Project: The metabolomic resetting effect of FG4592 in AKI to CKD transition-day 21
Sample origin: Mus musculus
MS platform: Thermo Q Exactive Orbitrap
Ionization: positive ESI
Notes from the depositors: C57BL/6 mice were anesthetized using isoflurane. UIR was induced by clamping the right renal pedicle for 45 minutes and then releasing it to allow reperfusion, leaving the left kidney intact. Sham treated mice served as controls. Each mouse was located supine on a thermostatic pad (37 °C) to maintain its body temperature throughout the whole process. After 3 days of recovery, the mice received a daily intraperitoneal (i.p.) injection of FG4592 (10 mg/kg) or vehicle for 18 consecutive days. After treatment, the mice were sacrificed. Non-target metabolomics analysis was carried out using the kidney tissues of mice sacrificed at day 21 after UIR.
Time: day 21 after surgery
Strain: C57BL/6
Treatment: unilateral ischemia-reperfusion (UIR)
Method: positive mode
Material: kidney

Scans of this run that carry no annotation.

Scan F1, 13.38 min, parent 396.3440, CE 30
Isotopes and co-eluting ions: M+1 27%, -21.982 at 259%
m/z        Relative
396.3444   999
396.2359   7
396.4518   7
396.4299   6

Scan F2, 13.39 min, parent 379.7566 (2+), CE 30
m/z        Relative
57.0706    999
71.0861    927
405.2143   837
95.0858    708
85.1016    604
313.2734   519
241.0212   420
81.0703    382
109.1013   378
83.0860    330
403.2141   308
406.2158   249
67.0548    210
387.2032   193
97.1014    189
461.2407   188
123.1169   176
69.0705    168
407.2104   165
404.2162   153
239.2368   131
208.9951   130
446.2395   108
223.0110   103
247.0468   102
314.2762   90
233.0319   83
329.1769   74

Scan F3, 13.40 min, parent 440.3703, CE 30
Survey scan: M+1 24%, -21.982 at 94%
m/z        Relative
440.3708   999
440.4981   7
440.2449   6
440.2708   6

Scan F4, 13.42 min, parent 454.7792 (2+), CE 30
m/z        Relative
240.0992   999
184.0733   719
104.1072   698
313.2735   533
86.0969    253
314.0295   252
504.3453   219
203.0209   154
95.0858    139
189.0054   135
506.3609   133
71.0862    114
83.0858    94
181.0256   94
522.3551   91
288.6368   85
209.0833   83
92.6741    81
81.0702    79
109.1017   72
85.1016    69
181.0522   65
314.2769   65
166.5237   59
241.1024   59
233.0312   59
195.0679   58
217.0363   57

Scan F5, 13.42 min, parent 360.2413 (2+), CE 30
m/z        Relative
122.0965   999
256.1087   979
257.1046   831
199.0450   560
57.0706    550
255.1069   548
200.0451   464
201.0422   422
105.0701   422
318.9202   384
95.0860    355
81.0704    292
240.1137   265
71.0861    265
85.1016    230
241.1103   213
67.0548    204
83.0861    203
239.1135   152
109.1014   100
97.1016    96
69.0705    95
224.1189   94
319.9214   93
183.0504   89
93.0702    83
407.2098   78
91.0547    77

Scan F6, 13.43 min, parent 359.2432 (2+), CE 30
m/z        Relative
255.1076   999
199.0451   604
256.1089   389
239.1124   272
57.0707    265
183.0502   175
200.0464   163
223.1183   131
240.1143   115
71.0861    114
257.1054   110
318.9209   79
279.1813   78
83.0860    73
85.1016    72
95.0860    71
81.0703    71
97.1015    69
184.0506   66
405.2163   45
201.0429   44
122.0965   39
105.0701   39
237.0976   38
403.2128   37
224.1183   37
92.6750    36
215.0409   32

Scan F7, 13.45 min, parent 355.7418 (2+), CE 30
m/z        Relative
308.8998   999
309.9003   410
276.8745   378
57.0706    251
326.9112   204
258.8624   147
331.9161   142
95.0859    141
83.0860    125
71.0861    121
277.8745   118
109.1016   113
327.9114   109
81.0703    103
314.3327   98
338.3416   97
97.1015    59
416.2250   56
218.8677   53
123.1170   53
332.9166   53
69.0704    49
312.2214   41
55.0549    40
121.1010   40
315.1168   38
90.9771    38
290.8903   38

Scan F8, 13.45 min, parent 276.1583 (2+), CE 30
m/z        Relative
190.0007   999
57.0706    298
71.0861    283
95.0859    209
85.1016    202
208.0112   191
191.9961   166
109.1014   122
81.0703    116
83.0860    105
231.0271   95
175.9850   86
239.2367   69
187.9853   63
67.0548    58
123.1168   58
159.9901   57
191.0041   57
97.1015    55
166.9847   50
69.0705    50
158.9824   49
115.9641   42
133.9746   38
157.9745   36
210.0064   34
116.0173   32
156.9906   29

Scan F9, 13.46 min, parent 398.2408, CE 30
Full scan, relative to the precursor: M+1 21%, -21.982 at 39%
m/z        Relative
398.2411   999
397.3459   8
398.3501   8
398.1329   7
398.1546   6

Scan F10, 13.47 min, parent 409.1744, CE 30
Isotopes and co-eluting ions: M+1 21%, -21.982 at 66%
m/z        Relative
409.1746   999
84.0812    18

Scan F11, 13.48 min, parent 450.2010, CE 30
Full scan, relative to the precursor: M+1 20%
m/z        Relative
409.1745   999
410.1779   125
450.2015   36
74.0962    19

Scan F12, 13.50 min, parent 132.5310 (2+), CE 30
m/z        Relative
97.0098    999
98.0075    791
86.0968    633
99.5125    548
88.0046    521
100.5101   461
89.0023    411
108.5177   307
109.5153   265
106.0150   180
115.9642   150
107.0127   111
111.0203   109
117.9596   91
135.9700   87
112.0180   82
99.0061    74
97.5118    73
138.9799   71
98.5083    58
140.9751   53
116.9723   48
100.0148   47
101.0115   45
87.1001    39
109.0197   35
101.5088   35
90.0011    35
